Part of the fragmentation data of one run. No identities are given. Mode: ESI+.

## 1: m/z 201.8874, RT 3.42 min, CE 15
106.961 26
114.959 26
126.904 47
128.911 51
130.910 26
131.059 39
132.907 61
140.916 26
142.921 72
144.925 42
148.927 53
154.902 37
156.105 26
156.887 100
164.900 25

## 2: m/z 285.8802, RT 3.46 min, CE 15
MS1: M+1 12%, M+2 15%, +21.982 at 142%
126.878 25
127.864 19
144.936 22
178.961 14
184.915 19
199.883 17
209.869 27
209.876 100
210.872 21
222.944 20
226.894 14
227.881 37
227.888 29
229.869 14
250.941 15
258.092 16
268.716 16
268.853 21

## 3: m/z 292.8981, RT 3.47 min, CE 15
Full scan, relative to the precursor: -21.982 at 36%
120.046 47
160.918 41
178.078 40
182.081 60
188.864 86
206.919 37
207.878 33
208.900 42
209.876 44
211.881 35
217.886 91
219.830 84
241.814 35
247.129 47
248.883 100
276.896 77
280.853 40
283.045 47

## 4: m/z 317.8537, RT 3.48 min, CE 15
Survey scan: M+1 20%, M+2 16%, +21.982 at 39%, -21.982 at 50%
127.866 41
140.871 61
148.082 47
156.872 63
162.835 33
172.864 51
178.071 55
180.927 41
203.831 86
206.822 73
207.118 67
209.858 80
251.856 100
261.859 47
280.906 45
285.975 39
286.793 73
288.131 45

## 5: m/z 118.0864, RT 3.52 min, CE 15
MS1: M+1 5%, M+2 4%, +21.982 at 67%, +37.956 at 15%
118.086 100

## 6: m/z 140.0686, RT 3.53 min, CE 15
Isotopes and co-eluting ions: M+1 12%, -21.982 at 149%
125.829 100
140.071 94

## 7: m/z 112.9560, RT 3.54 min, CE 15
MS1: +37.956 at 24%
105.383 100

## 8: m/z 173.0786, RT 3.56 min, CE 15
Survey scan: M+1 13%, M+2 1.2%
101.939 34
103.030 39
120.950 37
136.970 100
138.962 41
142.140 90
169.088 51
173.075 63

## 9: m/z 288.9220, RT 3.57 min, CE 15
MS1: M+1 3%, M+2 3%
122.045 46
122.947 39
126.052 60
150.906 37
163.085 37
186.896 47
187.830 40
189.992 39
193.891 37
206.883 42
210.874 100
211.872 77
212.873 40
218.893 47
229.144 60
229.874 58
230.881 49
269.813 42

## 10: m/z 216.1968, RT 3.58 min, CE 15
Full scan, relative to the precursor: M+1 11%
111.893 100
136.909 39
141.172 53
145.079 58
158.921 56
174.967 92
182.938 64
192.069 67
198.934 42
203.012 72
216.198 42

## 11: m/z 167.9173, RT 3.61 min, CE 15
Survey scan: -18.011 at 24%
105.574 36
112.959 100
150.915 38
156.975 79

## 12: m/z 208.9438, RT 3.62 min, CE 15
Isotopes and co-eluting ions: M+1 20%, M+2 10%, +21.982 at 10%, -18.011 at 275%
106.037 11
123.979 10
132.900 25
132.905 99
133.903 28
134.905 10
134.910 11
134.976 13
141.074 17
149.907 100
150.011 11
150.906 16
150.916 76
151.901 21
167.918 19
168.915 10
168.923 15
192.103 8

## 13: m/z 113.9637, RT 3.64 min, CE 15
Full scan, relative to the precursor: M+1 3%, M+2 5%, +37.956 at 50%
106.120 73
110.632 100

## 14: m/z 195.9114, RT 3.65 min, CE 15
108.051 12
120.939 12
120.954 36
121.955 10
136.895 100
137.907 14
138.902 14
138.920 11
138.954 16
138.961 18
138.966 7
138.973 25
140.959 60
154.030 11
156.898 11
158.110 24
165.072 11
166.916 22

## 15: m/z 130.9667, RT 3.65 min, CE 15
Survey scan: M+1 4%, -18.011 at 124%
113.065 100

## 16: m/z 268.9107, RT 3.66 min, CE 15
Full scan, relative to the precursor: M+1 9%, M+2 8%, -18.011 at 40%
112.901 87
132.904 37
135.000 60
155.034 66
156.889 100
167.875 34
169.909 55
173.889 40
185.110 45
192.877 60
200.878 34
204.907 45
206.900 45
210.880 32
210.984 47
218.887 58
250.869 47
262.084 47

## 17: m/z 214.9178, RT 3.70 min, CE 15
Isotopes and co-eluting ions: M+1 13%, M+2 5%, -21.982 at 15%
111.103 87
116.913 57
117.932 67
120.006 100
134.944 50
140.914 57
144.926 57
172.063 70
174.909 80
174.938 60
182.936 47

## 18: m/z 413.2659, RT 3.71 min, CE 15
123.051 29
156.889 45
162.940 49
198.841 23
237.274 37
244.796 33
291.832 24
311.830 60
311.843 31
324.826 26
326.799 26
326.842 27
339.833 38
355.143 41
355.806 100
368.843 29
393.399 33
413.267 87

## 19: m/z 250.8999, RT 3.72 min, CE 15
128.871 11
132.907 20
133.911 56
134.892 12
134.914 35
140.916 9
149.907 100
151.899 10
163.041 10
167.920 56
169.929 10
172.902 10
190.825 10
190.931 11
208.938 11
216.005 10
235.041 12
238.106 17

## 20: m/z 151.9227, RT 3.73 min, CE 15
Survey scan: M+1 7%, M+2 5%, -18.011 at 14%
110.062 44
128.249 100

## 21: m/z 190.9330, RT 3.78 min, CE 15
107.051 100
107.907 19
124.908 14
132.904 65
133.910 18
135.044 45
136.065 18
165.978 14
170.920 12
174.987 13
190.931 31

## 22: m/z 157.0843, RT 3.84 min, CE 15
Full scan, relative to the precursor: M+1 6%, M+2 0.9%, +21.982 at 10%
139.032 100
154.963 63

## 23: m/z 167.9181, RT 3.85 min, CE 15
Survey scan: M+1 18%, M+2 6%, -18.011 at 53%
112.952 60
112.956 100
137.069 82

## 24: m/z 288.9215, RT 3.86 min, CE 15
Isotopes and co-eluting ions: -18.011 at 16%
114.903 41
125.043 55
136.085 80
143.870 61
148.859 49
171.859 94
173.863 59
176.900 100
179.845 49
184.885 45
191.829 43
199.921 45
204.839 53
210.869 41
210.884 45
212.885 53
219.117 67
228.885 45

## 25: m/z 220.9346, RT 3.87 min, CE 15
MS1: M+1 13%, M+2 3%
111.895 10
113.906 20
117.071 11
132.907 27
133.911 10
145.962 14
149.916 10
150.913 24
151.920 14
151.925 9
157.899 10
168.929 14
183.124 16
194.983 100
209.888 11

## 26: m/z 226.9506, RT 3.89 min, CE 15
112.975 13
130.914 12
132.902 57
134.100 18
145.136 25
148.918 17
149.907 100
149.912 14
150.901 13
150.913 15
156.893 57
166.953 12
167.920 20
167.926 20
169.911 12
182.096 13
190.918 14
199.147 14

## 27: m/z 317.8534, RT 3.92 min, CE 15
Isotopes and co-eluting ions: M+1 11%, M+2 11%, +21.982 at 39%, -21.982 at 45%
109.084 57
112.091 30
164.929 35
171.959 84
172.870 100
172.879 52
184.885 32
188.865 40
191.901 31
212.075 46
230.889 43
240.879 89
251.760 44
254.764 38
258.900 71
260.845 46
270.143 44
286.842 35

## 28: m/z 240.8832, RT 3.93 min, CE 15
112.968 31
113.940 32
124.940 53
133.913 76
138.907 57
138.915 100
140.895 46
141.957 59
150.916 32
156.888 48
173.866 40
192.811 29
192.984 40
194.101 32
202.948 42
206.900 99

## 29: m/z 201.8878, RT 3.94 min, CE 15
112.114 59
134.902 62
147.914 82
149.908 44
152.979 59
155.056 100
156.925 61
162.106 79

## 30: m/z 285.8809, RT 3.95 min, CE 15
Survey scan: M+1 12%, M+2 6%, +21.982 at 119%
109.991 12
120.066 18
163.050 8
168.930 8
170.964 10
172.864 13
181.025 18
186.863 11
192.868 27
208.886 7
209.875 100
210.882 13
219.874 8
227.865 10
230.877 9
230.884 7
245.892 25
251.894 7

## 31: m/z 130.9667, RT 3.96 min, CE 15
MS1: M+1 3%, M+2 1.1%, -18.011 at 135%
104.859 68
116.034 100
119.545 78

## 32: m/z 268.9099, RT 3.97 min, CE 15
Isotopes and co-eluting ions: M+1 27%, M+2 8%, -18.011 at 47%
108.082 52
127.888 46
132.905 98
140.959 70
143.073 58
156.053 64
156.890 44
161.100 52
184.864 88
189.133 44
191.807 68
192.873 100
198.928 48
198.936 42
210.858 50
210.893 48
211.878 56
224.860 44

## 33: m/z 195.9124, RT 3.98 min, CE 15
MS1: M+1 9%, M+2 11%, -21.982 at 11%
103.053 12
114.947 21
120.954 100
124.903 18
129.909 12
136.075 25
136.897 16
136.928 13
138.963 12
140.899 12
152.064 24
156.896 32
168.056 16
185.929 27
193.841 12

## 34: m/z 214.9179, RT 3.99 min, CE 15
112.926 89
126.021 96
130.883 57
132.903 93
136.930 75
157.197 100
158.919 75

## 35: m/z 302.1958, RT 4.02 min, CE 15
127.861 49
133.080 42
141.903 58
145.050 100
158.130 91
172.857 56
184.175 44
191.864 56
201.089 49
202.077 44
204.840 80
207.876 51
209.874 42
219.809 58
228.121 62
242.079 56
266.872 51
286.794 62

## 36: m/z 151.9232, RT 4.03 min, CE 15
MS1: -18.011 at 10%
108.083 53
113.963 100
124.112 57

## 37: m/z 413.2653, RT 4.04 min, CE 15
140.923 56
178.209 68
249.807 62
253.851 92
267.802 66
274.992 60
280.981 70
284.073 48
284.846 56
285.865 64
291.009 58
292.836 50
301.137 50
302.812 98
311.844 100
334.792 48
340.789 52
355.802 58

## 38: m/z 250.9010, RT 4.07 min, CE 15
131.908 29
132.905 40
133.912 40
134.147 32
149.907 85
150.906 25
150.916 79
151.911 24
167.921 89
168.917 46
172.109 40
180.915 29
192.903 31
195.907 26
200.886 100
201.246 27
204.044 32
208.952 36

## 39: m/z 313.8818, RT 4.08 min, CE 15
155.867 52
171.857 65
189.874 100
192.849 41
193.900 41
195.842 58
196.961 82
207.879 56
209.879 88
211.878 43
212.888 82
225.917 41
233.859 45
234.811 52
243.083 84
246.882 41
248.885 65
258.891 60

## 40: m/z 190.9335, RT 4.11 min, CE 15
104.959 24
104.976 20
107.048 100
121.013 36
122.949 22
132.902 69
132.906 85
133.905 20
135.040 54
135.046 96
144.080 31
144.843 20
150.917 19

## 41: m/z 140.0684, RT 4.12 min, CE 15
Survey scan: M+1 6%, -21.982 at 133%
120.810 100

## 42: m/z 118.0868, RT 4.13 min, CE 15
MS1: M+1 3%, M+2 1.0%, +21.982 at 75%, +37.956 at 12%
118.087 100

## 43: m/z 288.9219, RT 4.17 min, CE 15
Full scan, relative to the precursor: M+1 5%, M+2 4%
111.930 65
121.855 58
126.879 71
156.887 59
189.870 71
190.942 100
201.160 56
210.885 56
211.824 60
212.869 58
216.938 67
220.876 56
228.839 56
229.835 60
229.882 61
232.837 100
269.980 67
270.898 58

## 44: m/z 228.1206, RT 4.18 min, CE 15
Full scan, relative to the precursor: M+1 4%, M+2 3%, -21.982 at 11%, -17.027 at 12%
100.950 35
108.015 50
127.031 27
132.903 87
132.909 39
133.100 25
134.922 61
149.909 100
150.909 39
150.917 34
151.912 34
153.073 62
153.868 43
155.152 45
167.915 34
168.908 34
184.098 36
191.934 34

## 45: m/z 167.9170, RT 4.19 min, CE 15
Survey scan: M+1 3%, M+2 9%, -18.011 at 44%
110.962 58
124.072 79
128.971 83
130.969 66
166.073 100

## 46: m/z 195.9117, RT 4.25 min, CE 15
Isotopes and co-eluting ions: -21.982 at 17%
111.956 12
113.964 16
118.920 12
120.955 100
123.046 15
128.063 24
138.962 36
140.963 11
148.911 11
156.972 21
158.922 16
177.935 23
181.049 14

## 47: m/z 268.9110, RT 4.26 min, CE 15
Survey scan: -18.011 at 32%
157.913 23
168.105 38
169.866 60
171.857 54
187.881 46
189.868 25
192.883 31
198.930 58
202.930 33
209.879 100
209.901 28
215.793 30
216.947 35
228.932 27
235.194 28
258.156 32
258.321 25
263.098 28

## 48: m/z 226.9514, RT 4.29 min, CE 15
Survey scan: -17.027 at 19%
124.937 16
130.899 30
131.914 14
132.902 33
132.907 25
141.932 20
142.083 13
145.052 13
149.908 100
153.920 19
167.915 18
167.920 21
168.920 16
178.899 19
187.086 15
198.069 12
212.920 12
213.088 12

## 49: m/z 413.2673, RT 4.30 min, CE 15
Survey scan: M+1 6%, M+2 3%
140.917 42
156.893 100
171.886 46
204.837 44
248.824 72
265.805 94
293.802 56
301.138 84
311.836 96
314.844 48
334.764 52
357.812 44
366.814 56
367.167 58
367.830 56
379.786 58
398.792 46
413.269 70

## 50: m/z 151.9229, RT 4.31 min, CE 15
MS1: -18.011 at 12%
113.962 100

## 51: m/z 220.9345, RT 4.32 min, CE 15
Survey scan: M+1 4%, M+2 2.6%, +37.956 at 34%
111.893 61
111.897 39
117.070 43
119.987 47
125.948 45
130.906 57
130.912 36
131.917 90
132.067 61
132.906 38
134.916 67
138.965 50
141.011 45
143.071 38
153.923 55
160.887 100
165.075 45
169.928 55

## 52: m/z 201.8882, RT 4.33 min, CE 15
102.092 41
106.063 34
129.140 55
138.964 34
143.930 66
147.915 43
150.912 100

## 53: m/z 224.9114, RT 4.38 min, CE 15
103.055 46
128.896 12
132.902 100
147.899 10
148.920 23
149.904 33
149.909 67
150.912 22
150.918 21
156.894 26
166.071 13
167.915 32
167.920 31
168.180 19
208.946 12
210.954 13
211.093 18
215.073 27

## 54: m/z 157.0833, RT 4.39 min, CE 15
117.935 100
135.036 84
139.034 60
143.072 83

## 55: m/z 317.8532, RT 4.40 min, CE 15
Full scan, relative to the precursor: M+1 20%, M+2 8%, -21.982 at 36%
130.905 33
175.869 44
190.101 58
194.864 60
213.846 42
213.881 87
217.833 36
222.839 58
222.922 100
230.864 44
234.859 58
235.864 62
243.829 42
262.829 62
274.893 71
277.134 51
302.735 58
309.727 89

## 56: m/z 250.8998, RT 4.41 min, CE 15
114.901 15
118.919 15
122.952 16
132.905 100
133.902 33
133.916 26
135.067 22
140.915 32
149.905 47
149.910 29
151.919 19
167.921 43
168.916 20
168.923 30
173.895 16
194.904 16
196.892 26
210.937 16

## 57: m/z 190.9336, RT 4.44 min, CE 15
100.959 22
104.959 21
107.048 53
115.054 20
121.075 12
129.904 12
131.931 15
132.905 100
136.088 16
150.921 12
168.922 12

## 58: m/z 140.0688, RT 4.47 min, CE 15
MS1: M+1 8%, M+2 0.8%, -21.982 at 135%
140.065 100

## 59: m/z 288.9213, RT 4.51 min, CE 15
151.003 70
169.909 60
188.868 47
194.875 50
200.868 45
202.899 45
203.918 85
210.754 50
210.874 100
210.912 58
211.872 50
212.862 50
212.875 77
216.089 52
230.035 52
232.824 58
233.832 62
241.021 80

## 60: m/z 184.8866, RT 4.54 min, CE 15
100.076 35
100.932 53
102.970 35
114.917 35
121.084 40
125.025 100
128.901 88
134.904 47
147.892 74
149.906 37
151.007 65
168.144 60

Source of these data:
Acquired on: Waters SYNAPT G2-S
